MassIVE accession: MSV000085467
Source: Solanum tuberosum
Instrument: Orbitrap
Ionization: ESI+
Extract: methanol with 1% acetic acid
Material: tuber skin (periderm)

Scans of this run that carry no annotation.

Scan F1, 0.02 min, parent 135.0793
84.033: 1272
93.045: 10000
94.053: 8306
107.086: 431
135.079: 6685

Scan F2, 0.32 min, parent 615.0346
84.960: 2240
143.001: 4548
161.012: 8296
186.991: 1914
205.002: 4656
223.012: 4570
248.991: 2690
267.002: 4263
404.997: 3020
423.008: 10000

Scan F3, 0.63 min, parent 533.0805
98.975: 2300
161.012: 2844
219.017: 3604
229.001: 8555
237.028: 5767
355.032: 5884
373.043: 10000
505.085: 4985
523.096: 8398
533.081: 4148

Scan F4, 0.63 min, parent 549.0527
198.969: 883
234.989: 2747
244.974: 1301
262.963: 844
268.973: 1895
277.000: 902
294.989: 1506
352.994: 1744
371.005: 10000
503.047: 2649

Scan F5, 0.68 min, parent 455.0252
135.044: 1194
145.028: 1317
163.039: 10000
164.042: 819
234.969: 1234
252.978: 2812
276.977: 726
302.994: 658
330.989: 537
409.019: 2668

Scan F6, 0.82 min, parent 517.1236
98.976: 714
163.039: 776
195.033: 764
213.043: 757
219.018: 1537
237.026: 2737
279.055: 581
339.075: 3330
357.086: 3914
471.118: 10000

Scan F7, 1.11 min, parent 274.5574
77.906: 4326
84.961: 7539
85.029: 8496
97.029: 10000
127.040: 7036
243.065: 4805
263.048: 7075
271.062: 4785

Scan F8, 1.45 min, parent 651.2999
95.035: 179
108.043: 285
122.058: 1066
153.100: 366
327.132: 497
329.147: 4414
369.143: 462
499.254: 888
651.300: 10000

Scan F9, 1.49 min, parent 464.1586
103.055: 1159
131.049: 10000
163.075: 5010

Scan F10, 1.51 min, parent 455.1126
84.960: 2426
177.054: 2847
235.999: 1934
282.065: 2168
294.114: 1826
368.079: 4121
386.090: 2258
396.075: 2056
414.086: 8013
432.097: 10000

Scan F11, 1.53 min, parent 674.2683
97.997: 606
140.068: 6870
327.129: 1014
512.318: 660
522.219: 926
674.267: 10000

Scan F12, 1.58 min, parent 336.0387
56.966: 1070
105.034: 1351
146.996: 1477
152.984: 699
179.002: 744
197.012: 10000
215.023: 8340
220.028: 740
268.996: 906
269.034: 699

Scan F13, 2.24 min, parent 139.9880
56.966: 661
74.097: 10000
114.089: 1374
116.972: 2115

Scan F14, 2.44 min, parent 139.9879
56.966: 826
74.097: 10000
114.089: 1388
116.972: 1839

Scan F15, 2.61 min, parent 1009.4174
257.876: 597
434.176: 1384
486.794: 676
562.430: 690
598.227: 1231
673.625: 687
753.313: 571
823.336: 1119
905.175: 615
1009.414: 10000

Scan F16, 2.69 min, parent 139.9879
57.936: 458
74.097: 10000
114.089: 1408
116.972: 2254

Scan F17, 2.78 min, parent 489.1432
131.002: 1802
149.012: 2559
225.044: 1542
243.054: 871
341.107: 9136
359.117: 873
397.133: 5137
415.143: 10000
443.137: 3340
489.144: 5962

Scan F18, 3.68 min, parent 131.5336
86.097: 2761
88.005: 8115
88.024: 1234
97.010: 10000
106.015: 1049
115.964: 2416
116.972: 811
122.019: 471

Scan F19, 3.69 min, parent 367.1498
79.085: 172
140.045: 230
263.039: 229
331.174: 351
343.882: 196
367.150: 10000

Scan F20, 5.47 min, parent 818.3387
57.034: 3149
131.034: 10000
135.080: 865
173.096: 1677
265.107: 2542
577.241: 751
818.341: 1205

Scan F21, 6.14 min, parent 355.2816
52.965: 422
80.107: 543
123.925: 550
129.968: 549
236.748: 586
308.899: 1873
331.915: 1007
350.234: 511
355.282: 10000

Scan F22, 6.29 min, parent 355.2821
132.090: 242
214.873: 306
218.868: 641
236.879: 307
262.185: 252
276.874: 463
308.900: 2800
326.911: 764
331.917: 1110
355.282: 10000

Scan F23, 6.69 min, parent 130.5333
87.005: 10000
96.010: 2163
113.964: 3081

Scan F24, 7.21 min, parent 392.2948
89.060: 1190
93.114: 415
119.888: 457
133.086: 481
149.023: 1519
151.097: 560
240.018: 394
392.294: 10000

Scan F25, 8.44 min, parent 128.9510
85.008: 2448
86.007: 10000
94.013: 443
95.012: 2546
111.969: 3340
112.100: 3042
123.966: 462

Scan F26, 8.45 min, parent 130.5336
87.005: 10000
96.010: 1367
113.964: 2620

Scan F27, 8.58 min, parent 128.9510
69.935: 1350
77.002: 450
86.007: 10000
87.945: 884
95.012: 1990
105.956: 1147
111.969: 2798
112.100: 1198
123.966: 2032

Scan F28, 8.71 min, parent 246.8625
82.968: 493
84.960: 735
180.889: 731
190.064: 1229
190.916: 668
208.883: 1439
219.091: 10000
219.111: 900
226.894: 3745
238.050: 539

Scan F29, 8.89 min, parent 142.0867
56.943: 3965
72.938: 4724
90.948: 2445
108.959: 438
113.964: 10000
131.975: 6455
142.087: 984
